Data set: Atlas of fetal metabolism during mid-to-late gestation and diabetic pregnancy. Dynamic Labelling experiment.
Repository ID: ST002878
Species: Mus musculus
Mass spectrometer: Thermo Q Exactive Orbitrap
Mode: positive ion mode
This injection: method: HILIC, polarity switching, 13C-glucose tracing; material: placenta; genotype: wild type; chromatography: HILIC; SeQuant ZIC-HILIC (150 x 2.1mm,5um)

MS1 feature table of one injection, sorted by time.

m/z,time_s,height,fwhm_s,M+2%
130.159,310,2.9e4,46,-
126.055,310,2.2e4,40,-
199.180,310,1.9e4,43,-
230.138,310,1.9e4,27,-
245.160,310,1.6e4,17,-
477.160,310,1.4e4,17,-
152.047,310,1.1e4,40,-
292.174,310,1.1e4,24,-
233.041,310,1.1e4,14,-
162.997,310,1.0e4,43,-
114.066,310,1.0e4,43,-
113.060,310,9.2e3,40,-
322.185,310,8.1e3,17,-
162.050,313,6.9e4,20,-
202.042,313,3.1e4,20,-
192.074,313,2.5e4,14,-
126.022,313,2.1e4,20,-
171.089,313,2.0e4,14,-
282.047,313,1.7e4,17,-
252.024,313,1.1e4,17,-
123.080,313,1.0e4,40,-
373.136,313,9.9e3,14,-
177.054,313,6.2e3,37,-
95.086,317,6.3e4,30,-
244.092,317,6.0e4,24,-
187.057,317,4.9e4,24,-
144.982,317,3.6e4,27,-
168.065,317,3.1e4,43,-
236.072,317,2.9e4,30,-
308.005,317,1.9e4,14,-
112.087,317,1.8e4,43,-
212.080,317,1.5e4,17,-
268.013,317,1.4e4,14,-
144.138,317,1.2e4,37,-
220.117,317,1.2e4,27,-
96.081,317,1.1e4,20,-
132.065,317,9.4e3,37,-
228.122,317,9.1e3,40,-
177.075,317,8.9e3,17,-
335.156,317,5.6e3,14,-
89.079,317,5.3e3,21,-
161.096,317,4.5e3,14,-
126.066,320,5.0e4,14,-
193.094,320,4.3e4,53,-
786.161,320,3.9e4,24,-
180.101,320,3.7e4,30,-
203.052,320,3.1e4,24,-
112.116,320,2.9e4,36,-
245.076,320,2.0e4,24,-
209.055,320,1.8e4,24,-
258.107,320,1.7e4,14,-
146.980,320,1.6e4,20,-
113.109,320,1.5e4,17,-
302.158,320,1.5e4,20,-
205.100,320,1.1e4,30,-
74.097,320,1.1e4,43,-
385.254,320,1.1e4,21,-
212.111,320,1.0e4,33,-
219.173,320,8.9e3,43,-
218.094,320,8.1e3,17,-
105.068,320,6.9e3,14,-
433.329,320,5.4e3,20,-
146.117,324,7.2e4,21,-
190.012,324,2.3e4,17,-
260.196,324,2.1e4,23,-
126.895,324,1.6e4,14,-
186.221,324,9.8e3,37,-
143.039,324,8.5e3,27,-
139.111,324,7.1e3,20,-
188.054,327,7.1e4,17,-
257.073,327,3.1e4,20,-
279.100,327,1.1e4,30,-
122.081,327,8.1e3,40,-
215.076,327,7.4e3,30,-
173.117,327,6.3e3,20,-
290.158,330,7.8e4,17,-
288.202,330,5.3e4,23,-
276.195,330,5.1e4,50,-
84.081,330,4.8e4,23,-
196.096,330,4.7e4,27,-
90.092,330,4.3e4,53,-
134.117,330,4.2e4,29,-
262.090,330,4.1e4,20,-
189.073,330,3.8e4,20,-
95.061,330,3.3e4,46,-
338.340,330,2.6e4,50,-
190.049,330,2.4e4,43,-
181.008,330,2.3e4,30,-
350.100,330,2.0e4,13,-
200.121,330,1.9e4,23,-
141.999,330,1.6e4,13,-
98.097,330,1.4e4,43,-
283.164,330,1.1e4,43,-
183.101,330,6.0e3,27,-
445.136,330,5.9e3,13,-
122.060,330,5.4e3,17,-
143.106,330,5.2e3,17,-
406.201,330,4.3e3,27,-
95.086,334,6.8e4,36,-
188.035,334,4.4e4,13,-
